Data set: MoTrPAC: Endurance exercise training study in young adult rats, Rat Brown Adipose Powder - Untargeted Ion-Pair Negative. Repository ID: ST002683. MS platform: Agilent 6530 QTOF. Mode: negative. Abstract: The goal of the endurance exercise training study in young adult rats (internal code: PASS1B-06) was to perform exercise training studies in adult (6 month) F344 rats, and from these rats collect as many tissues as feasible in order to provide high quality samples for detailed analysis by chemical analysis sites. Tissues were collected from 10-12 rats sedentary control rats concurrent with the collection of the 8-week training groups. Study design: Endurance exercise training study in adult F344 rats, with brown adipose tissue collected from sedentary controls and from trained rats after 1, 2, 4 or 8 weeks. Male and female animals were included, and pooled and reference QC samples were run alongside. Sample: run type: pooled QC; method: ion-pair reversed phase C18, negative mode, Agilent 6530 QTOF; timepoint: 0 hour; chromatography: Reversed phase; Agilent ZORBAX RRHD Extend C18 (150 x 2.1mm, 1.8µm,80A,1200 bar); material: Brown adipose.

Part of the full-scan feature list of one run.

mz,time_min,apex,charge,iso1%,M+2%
548.922,1.10,1.1e4,-,-,-
1186.871,1.10,1.0e4,-,-,-
141.023,1.11,2.8e5,1,5,1
680.984,1.11,1.6e5,1,17,26
583.003,1.11,1.5e5,-,-,-
516.972,1.11,1.4e5,1,13,24
321.011,1.11,1.2e5,1,9,9
762.990,1.11,1.1e5,1,23,28
336.985,1.11,8.2e4,1,9,14
1040.959,1.11,5.6e4,1,31,41
59.017,1.11,4.6e4,-,-,-
1024.982,1.11,3.8e4,1,28,31
352.960,1.11,2.0e4,-,-,-
1172.897,1.11,1.5e4,-,-,-
337.105,1.11,1.2e4,-,-,-
975.046,1.11,1.1e4,-,-,-
646.903,1.11,1.0e4,-,-,-
403.016,1.13,1.3e5,-,-,-
779.083,1.13,1.7e4,-,-,-
599.096,1.13,1.6e4,-,-,-
861.090,1.13,1.5e4,-,-,-
697.078,1.13,1.5e4,1,20,31
877.066,1.13,1.5e4,1,27,-
665.009,1.14,1.3e5,1,19,-
485.021,1.14,1.0e5,-,-,-
567.028,1.14,1.0e5,1,17,-
305.035,1.14,1.0e5,-,-,-
387.041,1.14,7.9e4,1,11,-
844.995,1.14,7.4e4,1,20,-
829.020,1.14,5.3e4,-,-,-
927.001,1.14,4.5e4,1,29,32
1009.007,1.14,2.8e4,1,29,-
1106.987,1.14,2.3e4,1,37,-
748.018,1.14,2.0e4,-,-,-
1091.010,1.14,1.6e4,-,-,-
501.114,1.14,1.5e4,-,-,-
763.107,1.14,1.4e4,-,-,-
1188.991,1.14,1.4e4,-,-,-
895.046,1.14,1.3e4,-,-,-
715.060,1.14,1.1e4,-,-,-
